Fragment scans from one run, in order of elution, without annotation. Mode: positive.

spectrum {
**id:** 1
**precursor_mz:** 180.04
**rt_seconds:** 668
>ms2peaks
56.9652=999;
74.9753=25;
97.9909=100;
105.0335=37;
116.0022=155;
134.0125=32;
138.0659=82;
156.0760=27
}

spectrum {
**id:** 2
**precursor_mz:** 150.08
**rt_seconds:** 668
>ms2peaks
62.9293=157;
69.0335=999;
72.0445=376;
122.0601=301
}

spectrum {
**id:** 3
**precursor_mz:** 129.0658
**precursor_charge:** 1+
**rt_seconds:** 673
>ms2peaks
55.0543=23;
56.0497=26;
59.0605=63;
69.0335=96;
70.0649=70;
83.0600=999;
84.0810=244;
88.0393=33;
88.0753=38;
100.0393=95;
101.0713=20;
129.0652=358
}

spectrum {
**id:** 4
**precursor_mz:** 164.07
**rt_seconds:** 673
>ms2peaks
60.0809=78;
61.0108=23;
61.0782=21;
73.0105=112;
82.0138=36;
87.0326=25;
91.0214=22;
100.0241=999;
105.0437=106;
118.0347=751;
119.0164=543;
123.0406=137;
141.0512=92;
146.1742=23;
147.0479=257
}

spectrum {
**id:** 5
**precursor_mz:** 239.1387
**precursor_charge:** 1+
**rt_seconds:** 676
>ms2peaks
56.0498=128;
64.9274=22;
67.0544=60;
82.0652=26;
84.0809=999;
92.1075=22;
105.0335=29;
110.0596=409;
116.0616=24;
130.0865=281;
158.0946=25;
193.1325=27;
194.0855=26;
208.0531=26;
239.1368=507
}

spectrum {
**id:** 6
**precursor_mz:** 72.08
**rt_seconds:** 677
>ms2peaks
53.0389=6;
55.0547=233;
56.0498=9;
57.0574=121;
72.0810=999
}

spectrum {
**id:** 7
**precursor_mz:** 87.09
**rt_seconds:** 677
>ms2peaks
53.0389=108;
58.0655=26;
70.0650=999;
87.0919=142
}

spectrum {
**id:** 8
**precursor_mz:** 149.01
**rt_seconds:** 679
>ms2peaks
59.0494=75;
62.9294=525;
73.0650=116;
125.9977=999;
149.0126=190
}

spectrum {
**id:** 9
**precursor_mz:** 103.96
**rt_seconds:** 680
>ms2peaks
57.0337=108;
58.0656=999;
62.9819=38;
86.0597=222
}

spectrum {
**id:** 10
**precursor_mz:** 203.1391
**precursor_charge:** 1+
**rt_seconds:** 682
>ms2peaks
56.0498=52;
67.0544=62;
70.0650=108;
84.0811=999;
85.0650=30;
98.0962=605;
130.0868=144;
143.1187=254;
161.1281=112;
203.1381=695
}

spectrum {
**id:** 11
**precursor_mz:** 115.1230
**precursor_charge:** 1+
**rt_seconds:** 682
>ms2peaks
55.0548=403;
57.0574=66;
72.0811=999;
74.0965=298;
98.0961=48;
115.1233=34
}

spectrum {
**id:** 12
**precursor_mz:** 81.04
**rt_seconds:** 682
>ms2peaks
51.9037=26;
53.9978=296;
54.0343=999
}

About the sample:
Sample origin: Homo sapiens
MS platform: Q Exactive
Study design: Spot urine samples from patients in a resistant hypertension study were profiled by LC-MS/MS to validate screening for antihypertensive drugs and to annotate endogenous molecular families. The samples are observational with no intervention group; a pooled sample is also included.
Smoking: NonSmoker
Material: urine
Clinical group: resistant hypertension patients
Method: pHILIC, Q Exactive, positive mode MS/MS
Extract: chloroform/methanol/water (1:3:1)
Data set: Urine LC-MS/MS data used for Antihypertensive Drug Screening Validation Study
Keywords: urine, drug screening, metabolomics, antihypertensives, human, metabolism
